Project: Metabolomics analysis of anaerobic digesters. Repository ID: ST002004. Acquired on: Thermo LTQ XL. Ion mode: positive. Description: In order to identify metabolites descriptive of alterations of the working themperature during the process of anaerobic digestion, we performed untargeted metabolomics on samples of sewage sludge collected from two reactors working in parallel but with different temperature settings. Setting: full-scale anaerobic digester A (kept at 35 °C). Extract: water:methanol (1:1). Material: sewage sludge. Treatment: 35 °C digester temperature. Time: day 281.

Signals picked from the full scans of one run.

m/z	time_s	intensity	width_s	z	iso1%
286.107	250	9.0e3	10	-	-
286.105	250	8.4e3	46	-	-
124.087	250	8.2e3	11	-	-
242.113	252	3.4e4	46	-	-
137.043	252	1.7e4	12	-	-
152.959	252	1.3e4	6	-	-
187.144	252	8.7e3	42	-	-
88.075	253	3.3e5	4	-	-
60.044	254	3.7e5	4	-	-
83.060	254	2.7e4	40	-	-
88.075	256	3.4e5	6	-	-
286.123	256	8.1e3	10	-	-
286.120	257	1.5e4	11	-	-
328.320	258	1.3e4	34	-	-
165.113	259	9.7e3	37	-	-
59.060	260	2.7e5	17	-	-
152.959	260	1.2e4	3	-	-
114.091	262	1.9e4	27	-	-
210.079	262	1.0e4	6	-	-
60.044	263	3.5e5	6	-	-
286.108	263	1.4e4	12	-	-
389.257	263	1.2e4	61	-	-
164.110	264	1.7e5	36	-	-
333.263	264	7.8e3	15	-	-
59.060	265	2.7e5	7	-	-
266.088	265	8.7e3	20	-	-
512.414	265	7.8e3	40	-	-
64.015	268	4.1e5	7	-	-
372.036	268	9.1e3	26	-	-
159.043	270	6.0e4	122	-	-
394.352	270	1.1e4	18	-	-
64.015	271	3.8e5	7	-	-
81.044	271	8.4e3	20	-	-
88.075	272	3.6e5	5	-	-
142.016	274	3.6e4	126	-	-
181.027	274	1.3e4	13	-	-
96.921	274	8.4e3	13	-	-
88.075	275	3.4e5	5	-	-
388.253	275	7.6e4	65	-	-
268.097	275	2.1e4	4	-	-
105.042	275	1.4e4	8	-	-
60.044	277	3.8e5	6	1	1
131.081	278	9.2e3	52	-	-
283.026	278	8.1e3	20	-	-
59.060	279	2.8e5	11	1	1
114.091	280	1.1e4	9	-	-
69.044	280	8.8e4	56	-	-
104.992	281	7.8e3	28	-	-
274.267	282	1.7e4	15	-	-
409.183	282	1.2e4	42	-	-
350.326	282	9.8e3	21	-	-
88.075	283	3.4e5	9	1	2
59.060	283	2.9e5	10	-	-
263.009	283	1.2e4	125	-	-
391.284	284	1.2e4	18	-	-
105.042	284	1.1e4	31	-	-
60.044	286	4.0e5	7	-	-
145.096	286	9.5e3	18	-	-
370.295	287	3.3e4	180	-	-
302.305	287	2.5e4	73	-	-
143.081	288	1.6e4	32	-	-
286.119	288	1.4e4	20	-	-
88.075	290	3.4e5	3	-	-
258.242	290	8.8e3	64	-	-
177.032	291	2.7e4	74	-	-
482.404	291	1.6e4	12	-	-
268.097	291	1.3e4	6	-	-
113.070	291	1.1e4	38	-	-
251.069	292	1.5e4	25	-	-
179.972	292	9.8e3	102	-	-
228.195	292	9.7e3	35	-	-
60.044	292	3.8e5	6	-	-
83.060	292	2.6e4	18	-	-
274.279	292	2.0e4	43	-	-
161.091	292	1.7e4	43	-	-
276.280	292	1.6e4	22	-	-
88.075	293	3.4e5	25	-	-
300.052	293	7.7e3	11	-	-
74.096	294	4.1e4	40	-	-
104.992	295	9.3e3	17	-	-
193.143	295	7.9e3	52	-	-
371.298	296	9.7e3	21	-	-
441.343	296	7.9e3	18	-	-
59.060	297	2.8e5	6	-	-
164.110	298	2.4e5	31	-	-
137.047	299	8.6e3	13	-	-
286.121	300	1.4e4	16	-	-
82.052	300	7.8e3	15	-	-
276.280	301	1.3e4	6	-	-
526.430	301	1.0e4	44	-	-
129.065	301	9.2e3	55	-	-
269.080	302	6.4e4	69	-	-
81.987	302	3.9e4	86	-	-
141.065	302	9.2e3	49	-	-
452.394	303	9.1e3	63	-	-
553.208	303	8.6e3	17	-	-
325.072	304	1.1e4	37	-	-
165.113	304	8.3e3	18	-	-
105.042	304	1.5e4	23	-	-
111.066	306	1.7e4	17	-	-
182.948	306	1.6e4	20	-	-
114.091	306	1.5e4	39	-	-
210.079	306	1.0e4	44	-	-
166.072	306	9.9e3	37	-	-
175.107	307	1.5e4	22	-	-
96.921	307	9.1e3	37	-	-
59.060	308	3.4e5	6	-	-
112.050	308	1.6e5	6	-	-
274.265	308	1.8e4	15	-	-
60.044	309	3.8e5	6	-	-
145.097	309	1.2e4	30	-	-
59.060	310	3.6e5	9	-	-
515.242	310	2.8e4	8	1	38
386.238	310	1.9e4	36	-	-
259.107	310	9.6e3	46	-	-
251.077	310	8.8e3	24	-	-
112.050	311	2.5e5	3	-	-
59.060	314	3.3e5	3	-	-
144.982	315	2.1e5	42	-	-
414.321	315	3.5e4	166	-	-
165.113	315	1.4e4	21	-	-
69.044	318	1.0e5	42	-	-
123.092	318	2.0e4	12	-	-
459.350	320	1.4e4	14	-	-
274.263	320	1.1e4	5	-	-
260.933	320	8.7e3	10	-	-
59.060	321	4.0e5	5	-	-
60.044	321	3.0e5	5	1	2
372.347	321	1.6e4	16	-	-
104.992	321	1.5e4	10	-	-
404.249	322	1.2e4	50	-	-
274.267	323	4.2e4	21	1	28
274.266	323	3.5e4	14	-	-
286.119	323	2.9e4	7	-	-
274.284	323	2.3e4	24	-	-
274.287	323	1.9e4	28	-	-
286.108	323	1.9e4	27	-	-
274.258	323	1.6e4	8	-	-
112.895	323	1.5e4	22	-	-
553.207	323	1.2e4	15	-	-
476.326	323	1.2e4	17	-	-
344.228	323	8.3e3	21	-	-
424.363	323	8.1e3	54	-	-
546.399	324	2.1e4	11	-	-
268.097	324	1.6e4	13	-	-
286.105	324	1.5e4	36	-	-
181.028	324	1.3e4	13	-	-
307.036	324	1.2e4	23	-	-
166.106	324	8.6e3	5	-	-
397.294	325	8.4e3	49	-	-
274.279	325	4.0e4	15	-	-
205.118	325	1.8e4	15	-	-
144.982	326	2.6e5	11	-	-
111.066	326	4.5e4	45	-	-
288.117	326	1.6e4	9	-	-
453.209	326	1.5e4	25	-	-
433.283	326	1.0e4	43	-	-
276.280	327	3.5e4	32	-	-
274.255	327	9.4e3	19	-	-
267.172	327	8.5e3	34	-	-
559.379	327	7.8e3	21	-	-
164.110	328	4.1e5	31	1	4
83.060	328	2.9e4	11	-	-
105.042	328	1.6e4	26	-	-
274.295	328	9.6e3	13	-	-
274.252	328	8.1e3	17	-	-
432.280	329	5.2e4	44	1	18
274.289	329	1.7e4	19	-	-
275.271	329	1.2e4	18	-	-
235.913	329	9.9e3	22	-	-
389.062	329	8.8e3	17	-	-
287.116	330	1.0e5	105	-	-
146.980	330	7.2e4	66	-	-
274.209	330	9.2e3	22	-	-
274.406	330	7.9e3	35	-	-
152.056	331	4.0e5	6	-	-
88.075	331	2.5e5	22	-	-
288.110	331	6.5e4	104	-	-
162.946	331	1.2e4	21	-	-
60.063	331	8.7e3	16	-	-
113.071	332	1.4e4	28	-	-
112.053	334	1.4e4	11	-	-
113.046	335	9.6e3	20	-	-
268.097	335	2.1e4	24	-	-
83.060	336	3.2e4	22	-	-
274.267	337	3.9e4	12	-	-
198.922	337	1.1e4	19	-	-
98.984	337	1.1e4	23	-	-
114.066	337	9.5e3	29	-	-
274.142	337	8.7e3	36	-	-
331.046	337	8.2e3	29	-	-
165.113	338	2.0e4	5	-	-
288.117	338	9.9e3	25	-	-
127.086	338	9.0e3	78	-	-
276.277	338	8.8e3	19	-	-
289.112	338	8.3e3	14	-	-
452.394	338	7.8e3	7	-	-
181.028	339	2.0e4	29	-	-
80.947	339	9.6e3	14	-	-
225.125	339	8.9e3	21	-	-
